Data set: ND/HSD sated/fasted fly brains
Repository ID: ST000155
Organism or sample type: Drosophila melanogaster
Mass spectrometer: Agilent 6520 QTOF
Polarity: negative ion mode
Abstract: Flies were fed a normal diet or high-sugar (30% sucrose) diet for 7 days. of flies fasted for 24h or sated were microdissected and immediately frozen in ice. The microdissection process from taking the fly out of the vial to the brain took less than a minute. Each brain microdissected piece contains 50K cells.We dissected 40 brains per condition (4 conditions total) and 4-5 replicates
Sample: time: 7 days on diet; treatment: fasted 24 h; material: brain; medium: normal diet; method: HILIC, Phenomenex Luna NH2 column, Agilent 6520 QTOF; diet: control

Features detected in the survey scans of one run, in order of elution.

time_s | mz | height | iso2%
252 | 310.179 | 7.6e2 | -
253 | 210.920 | 1.7e3 | -
253 | 215.033 | 1.4e3 | -
253 | 731.571 | 6.7e2 | -
254 | 369.362 | 1.5e3 | -
254 | 176.982 | 1.1e3 | -
254 | 435.082 | 6.8e2 | -
255 | 437.402 | 7.7e2 | -
256 | 328.186 | 9.7e2 | -
256 | 463.346 | 7.9e2 | -
256 | 702.540 | 7.5e2 | -
256 | 135.970 | 7.4e2 | -
256 | 517.095 | 6.5e2 | -
257 | 403.334 | 7.4e2 | -
258 | 292.889 | 9.7e2 | -
258 | 186.972 | 7.0e2 | -
259 | 247.051 | 9.9e2 | -
259 | 1031.979 | 8.6e2 | -
259 | 383.354 | 6.7e2 | -
260 | 577.126 | 1.6e3 | -
260 | 328.182 | 1.6e3 | -
260 | 199.171 | 8.0e2 | -
262 | 233.044 | 8.6e2 | -
263 | 176.927 | 8.5e2 | -
263 | 285.046 | 8.0e2 | -
264 | 251.132 | 1.7e3 | -
264 | 227.199 | 7.7e2 | -
264 | 254.905 | 6.9e2 | -
264 | 194.902 | 6.3e2 | -
265 | 285.099 | 1.8e3 | -
265 | 280.265 | 1.1e3 | -
265 | 184.016 | 9.9e2 | -
265 | 250.147 | 9.5e2 | -
265 | 233.925 | 6.2e2 | -
266 | 353.342 | 1.9e3 | -
266 | 303.199 | 1.5e3 | -
266 | 199.167 | 7.3e2 | -
266 | 312.905 | 6.7e2 | -
267 | 247.045 | 1.6e3 | -
267 | 365.340 | 1.5e3 | -
267 | 816.568 | 6.3e2 | -
269 | 141.016 | 1.3e3 | -
269 | 807.990 | 6.7e2 | -
269 | 1042.039 | 6.6e2 | -
269 | 233.923 | 6.5e2 | -
270 | 435.312 | 8.1e2 | -
271 | 688.548 | 1.2e3 | -
271 | 564.109 | 8.4e2 | -
273 | 193.054 | 1.2e3 | -
274 | 258.918 | 1.5e3 | -
274 | 818.573 | 9.0e2 | -
275 | 563.109 | 1.6e3 | -
275 | 261.058 | 8.7e2 | -
275 | 337.187 | 6.6e2 | -
276 | 235.179 | 8.3e2 | -
277 | 209.067 | 6.4e2 | -
279 | 280.262 | 1.0e3 | -
279 | 745.535 | 9.7e2 | -
279 | 285.044 | 8.6e2 | -
280 | 337.310 | 8.1e2 | -
282 | 323.168 | 1.5e3 | -
282 | 549.095 | 1.0e3 | -
284 | 157.036 | 1.5e3 | -
285 | 713.493 | 6.4e2 | -
287 | 323.172 | 1.3e3 | -
288 | 285.045 | 1.0e3 | -
288 | 449.133 | 8.0e2 | -
289 | 292.889 | 1.1e3 | -
289 | 223.100 | 6.7e2 | -
290 | 249.033 | 9.3e2 | -
291 | 258.921 | 1.6e3 | -
291 | 327.181 | 6.4e2 | -
292 | 309.154 | 1.7e3 | -
292 | 283.138 | 1.0e3 | -
292 | 212.078 | 6.5e2 | -
293 | 247.047 | 1.7e3 | -
293 | 286.913 | 1.2e3 | -
293 | 233.044 | 8.9e2 | -
293 | 114.924 | 6.8e2 | -
293 | 421.224 | 6.5e2 | -
294 | 210.921 | 1.8e3 | -
294 | 309.278 | 1.8e3 | -
294 | 98.952 | 6.6e2 | -
294 | 205.160 | 6.2e2 | -
295 | 174.955 | 1.7e3 | -
295 | 208.070 | 1.6e3 | -
295 | 745.544 | 9.3e2 | -
295 | 335.902 | 7.3e2 | -
295 | 842.580 | 6.6e2 | -
296 | 270.880 | 1.0e3 | -
296 | 339.206 | 8.9e2 | -
296 | 227.202 | 8.2e2 | -
298 | 958.969 | 1.0e3 | -
299 | 176.984 | 9.5e2 | -
300 | 288.908 | 7.4e2 | -
300 | 401.232 | 6.8e2 | -
300 | 94.981 | 6.4e2 | -
301 | 401.235 | 8.8e2 | -
301 | 845.554 | 6.7e2 | -
302 | 381.244 | 1.8e3 | -
302 | 376.216 | 1.6e3 | -
303 | 381.247 | 1.5e3 | -
303 | 367.361 | 7.0e2 | -
304 | 365.265 | 1.7e3 | -
304 | 336.900 | 1.3e3 | -
304 | 323.257 | 7.1e2 | -
305 | 367.246 | 9.9e2 | -
306 | 457.229 | 1.0e3 | -
306 | 286.274 | 9.6e2 | -
308 | 363.253 | 1.0e3 | -
308 | 292.892 | 8.1e2 | -
308 | 270.886 | 7.5e2 | -
309 | 295.139 | 9.0e2 | -
309 | 321.214 | 8.7e2 | -
310 | 267.234 | 1.3e3 | -
311 | 353.219 | 7.1e2 | -
311 | 880.507 | 6.6e2 | -
313 | 378.237 | 1.3e3 | -
313 | 270.878 | 9.3e2 | -
313 | 176.928 | 7.4e2 | -
314 | 129.093 | 7.2e2 | -
314 | 899.499 | 6.5e2 | -
315 | 849.570 | 7.3e2 | -
316 | 865.573 | 7.1e2 | -
317 | 176.983 | 1.1e3 | -
317 | 321.209 | 9.8e2 | -
318 | 376.221 | 1.4e3 | -
318 | 258.922 | 1.3e3 | -
318 | 193.052 | 9.5e2 | -
318 | 739.505 | 6.5e2 | -
320 | 897.486 | 1.2e3 | -
320 | 215.036 | 6.9e2 | -
321 | 847.546 | 1.4e3 | -
321 | 883.529 | 1.2e3 | -
321 | 353.216 | 1.0e3 | -
321 | 361.238 | 7.4e2 | -
324 | 941.523 | 7.4e2 | -
324 | 339.211 | 7.0e2 | -
325 | 1002.925 | 1.3e3 | -
325 | 849.554 | 8.5e2 | -
326 | 882.518 | 1.4e3 | -
327 | 917.482 | 8.0e2 | 72
328 | 352.222 | 1.9e3 | -
328 | 845.532 | 1.5e3 | -
328 | 337.232 | 1.3e3 | -
328 | 212.072 | 6.5e2 | -
329 | 277.367 | 9.6e2 | -
330 | 156.946 | 8.1e2 | -
330 | 233.046 | 7.6e2 | -
330 | 265.147 | 6.4e2 | -
331 | 738.511 | 8.3e2 | -
332 | 895.474 | 1.3e3 | -
333 | 880.022 | 1.5e3 | -
333 | 377.229 | 1.2e3 | -
333 | 838.549 | 1.1e3 | -
333 | 297.243 | 9.5e2 | -
334 | 174.953 | 9.8e2 | -
334 | 261.055 | 7.5e2 | -
335 | 349.205 | 1.6e3 | -
335 | 247.046 | 1.4e3 | -
335 | 115.076 | 9.6e2 | -
335 | 848.555 | 8.8e2 | -
335 | 939.499 | 7.9e2 | -
336 | 235.181 | 8.2e2 | -
336 | 898.492 | 6.3e2 | -
337 | 176.980 | 7.6e2 | -
337 | 893.461 | 6.3e2 | -
338 | 821.521 | 1.0e3 | -
338 | 877.487 | 1.0e3 | -
339 | 293.180 | 1.9e3 | -
339 | 297.154 | 8.2e2 | -
339 | 1030.011 | 7.2e2 | -
341 | 193.052 | 1.2e3 | -
341 | 215.034 | 1.0e3 | -
342 | 270.879 | 1.2e3 | -
342 | 377.234 | 6.4e2 | -
343 | 120.038 | 7.4e2 | -
343 | 843.503 | 6.7e2 | -
344 | 176.984 | 8.7e2 | -
344 | 192.901 | 8.0e2 | -
344 | 261.060 | 7.6e2 | -
344 | 254.959 | 7.1e2 | -
346 | 819.508 | 6.9e2 | -
347 | 292.889 | 8.8e2 | -
347 | 1030.019 | 7.0e2 | -
349 | 251.201 | 1.0e3 | -
350 | 247.042 | 1.7e3 | -
350 | 712.495 | 6.7e2 | -
351 | 134.975 | 6.9e2 | -
351 | 261.057 | 6.6e2 | -
351 | 435.084 | 6.4e2 | -
352 | 209.066 | 6.5e2 | -
353 | 341.107 | 6.4e2 | -
354 | 247.045 | 1.8e3 | -
354 | 174.956 | 1.3e3 | -
355 | 121.029 | 9.3e2 | -
355 | 1030.006 | 7.9e2 | -
356 | 956.974 | 1.9e3 | -
356 | 738.507 | 1.3e3 | -
356 | 659.510 | 1.0e3 | -
